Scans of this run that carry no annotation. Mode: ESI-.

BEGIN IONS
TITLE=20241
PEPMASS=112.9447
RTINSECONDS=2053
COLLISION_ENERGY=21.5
68.9942 100
59.0487 2
END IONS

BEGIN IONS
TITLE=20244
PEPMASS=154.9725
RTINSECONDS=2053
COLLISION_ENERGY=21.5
154.9726 2
112.9842 100
111.0801 3
101.0369 3
68.9942 17
60.9856 27
58.9899 11
END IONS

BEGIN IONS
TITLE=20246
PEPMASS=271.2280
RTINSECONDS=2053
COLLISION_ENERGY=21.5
271.2278 100
177.8445 3
112.9842 93
68.9941 4
59.0123 4
END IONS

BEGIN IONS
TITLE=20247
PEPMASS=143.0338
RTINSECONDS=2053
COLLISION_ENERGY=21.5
143.0339 67
117.0587 45
113.9251 58
100.0755 50
99.0438 100
END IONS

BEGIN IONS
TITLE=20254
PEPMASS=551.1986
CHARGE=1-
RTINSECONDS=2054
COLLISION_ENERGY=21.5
112.9842 100
68.9942 11
END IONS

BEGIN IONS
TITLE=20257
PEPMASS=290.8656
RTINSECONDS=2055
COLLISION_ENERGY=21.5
290.8650 3
258.8757 100
164.8879 11
112.9841 2
END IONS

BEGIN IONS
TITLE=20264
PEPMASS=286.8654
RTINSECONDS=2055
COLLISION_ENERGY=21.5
254.8752 100
254.8541 2
160.8877 10
112.9841 20
79.1107 3
69.9869 7
69.9828 27
END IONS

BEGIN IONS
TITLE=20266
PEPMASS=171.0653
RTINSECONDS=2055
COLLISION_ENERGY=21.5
171.0650 48
127.1113 11
127.0751 100
117.0070 7
112.9841 97
111.0797 11
109.0642 15
102.9552 22
99.0800 7
76.9561 48
74.9606 34
68.9942 14
59.0125 7
END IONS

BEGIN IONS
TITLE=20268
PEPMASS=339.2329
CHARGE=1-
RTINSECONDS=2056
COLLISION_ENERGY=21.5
339.2328 100
163.1114 4
END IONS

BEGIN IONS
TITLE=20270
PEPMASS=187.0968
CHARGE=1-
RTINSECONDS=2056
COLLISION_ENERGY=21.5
187.0968 100
169.0863 1
159.8927 22
158.8921 16
143.8977 13
143.0702 2
142.8971 9
129.9350 1
126.0992 3
125.0958 48
125.0594 1
116.9270 2
115.9194 3
100.9324 1
99.9243 3
59.0123 2
END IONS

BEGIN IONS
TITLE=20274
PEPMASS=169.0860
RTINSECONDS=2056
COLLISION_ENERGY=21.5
169.0861 41
145.9634 3
141.0914 3
125.0958 100
125.0596 9
97.0643 8
71.0486 10
END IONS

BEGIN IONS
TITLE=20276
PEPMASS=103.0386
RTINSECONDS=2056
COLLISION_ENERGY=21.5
103.0384 22
59.0487 27
59.0122 9
57.0331 100
53.9761 4
END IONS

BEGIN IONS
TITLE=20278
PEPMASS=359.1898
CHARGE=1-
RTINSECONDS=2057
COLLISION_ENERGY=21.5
339.6581 27
335.1452 22
295.1829 46
233.1661 100
112.9842 48
END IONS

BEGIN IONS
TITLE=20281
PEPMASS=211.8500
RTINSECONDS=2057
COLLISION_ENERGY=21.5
211.8484 18
180.8581 46
179.8583 100
176.8800 2
167.1065 7
118.9227 3
END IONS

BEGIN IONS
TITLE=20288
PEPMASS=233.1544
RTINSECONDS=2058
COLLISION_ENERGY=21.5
233.1523 100
201.9401 27
201.8645 2
200.9394 24
200.8649 4
188.9424 7
187.9415 1
187.0604 1
178.9405 1
176.9418 1
159.8928 8
159.0654 3
158.9301 1
158.8929 3
158.8844 4
157.8842 6
138.9987 24
137.0026 1
112.9842 7
97.0641 1
83.0487 2
70.9956 1
END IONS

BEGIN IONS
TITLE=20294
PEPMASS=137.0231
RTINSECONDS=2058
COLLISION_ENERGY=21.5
137.0233 95
129.0698 9
108.0204 29
93.0440 19
93.0331 100
END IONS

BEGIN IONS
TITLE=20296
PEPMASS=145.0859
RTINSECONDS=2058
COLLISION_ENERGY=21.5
145.0857 34
116.9268 4
116.9193 11
115.9194 100
101.0593 44
100.9321 38
99.9243 5
99.0802 21
91.0419 4
86.8834 4
83.0486 35
END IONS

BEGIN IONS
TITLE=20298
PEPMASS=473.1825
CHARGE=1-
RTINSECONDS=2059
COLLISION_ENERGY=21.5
388.1707 3
219.0456 3
141.1460 3
112.9842 100
101.9617 3
69.0751 3
68.9941 8
END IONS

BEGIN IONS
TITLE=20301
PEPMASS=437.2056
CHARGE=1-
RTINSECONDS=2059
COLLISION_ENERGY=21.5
112.9842 100
68.9942 10
END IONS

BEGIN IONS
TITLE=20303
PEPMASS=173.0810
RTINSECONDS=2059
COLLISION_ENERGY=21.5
173.0809 100
156.8936 7
155.8858 2
132.0104 2
129.8776 3
129.0907 6
129.0544 3
127.1115 4
127.0748 2
112.9842 10
111.0801 59
110.8969 2
78.9531 5
76.9574 4
61.9867 2
59.0122 5
END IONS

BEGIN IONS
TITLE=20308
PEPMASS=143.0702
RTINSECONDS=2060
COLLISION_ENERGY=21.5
143.0705 91
113.9245 100
99.0440 75
76.0703 67
76.0368 60
69.0943 60
60.0550 68
END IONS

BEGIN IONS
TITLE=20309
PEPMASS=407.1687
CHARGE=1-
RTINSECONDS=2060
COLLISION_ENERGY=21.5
401.8469 3
345.2229 3
313.0098 3
260.0747 3
154.9487 3
112.9842 100
68.9942 8
53.9345 3
END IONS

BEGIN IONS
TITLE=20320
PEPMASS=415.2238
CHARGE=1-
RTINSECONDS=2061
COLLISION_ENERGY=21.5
270.7925 58
258.7439 52
172.9215 47
112.9842 100
95.0667 46
END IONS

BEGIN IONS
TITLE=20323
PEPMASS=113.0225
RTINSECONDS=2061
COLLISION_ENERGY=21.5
68.9942 100
END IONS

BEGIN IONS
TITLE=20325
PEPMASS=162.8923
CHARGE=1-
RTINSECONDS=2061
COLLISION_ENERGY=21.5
162.8924 100
149.1803 1
119.0488 6
118.9912 3
71.0124 1
END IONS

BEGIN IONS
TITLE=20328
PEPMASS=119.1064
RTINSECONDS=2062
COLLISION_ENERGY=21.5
105.9174 35
100.9245 100
61.9868 97
59.9593 34
55.9558 32
52.0275 34
END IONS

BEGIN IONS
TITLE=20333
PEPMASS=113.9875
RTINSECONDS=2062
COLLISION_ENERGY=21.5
113.9876 17
69.9976 94
68.9942 100
59.0486 5
57.0331 3
END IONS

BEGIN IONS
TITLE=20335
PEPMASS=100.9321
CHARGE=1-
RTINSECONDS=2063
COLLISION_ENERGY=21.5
100.9321 100
57.0329 5
55.0095 2
END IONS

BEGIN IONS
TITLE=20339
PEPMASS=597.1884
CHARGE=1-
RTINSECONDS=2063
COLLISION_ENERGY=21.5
208.0374 2
158.9743 100
115.9193 45
112.9841 14
100.9321 20
68.9941 2
END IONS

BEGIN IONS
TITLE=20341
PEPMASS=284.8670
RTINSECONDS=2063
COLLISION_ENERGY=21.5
252.8768 100
158.8895 10
112.9840 11
70.9504 9
END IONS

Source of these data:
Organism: Solanum lycopersicum
MS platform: Thermo Q Exactive Plus Orbitrap
Study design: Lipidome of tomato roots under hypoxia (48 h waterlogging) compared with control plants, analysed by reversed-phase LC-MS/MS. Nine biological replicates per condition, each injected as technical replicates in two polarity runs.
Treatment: hypoxia (48 h waterlogging)
Extract: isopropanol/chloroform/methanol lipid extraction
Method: C30 reversed phase, negative mode
Material: roots
Strain: Moneymaker
Project: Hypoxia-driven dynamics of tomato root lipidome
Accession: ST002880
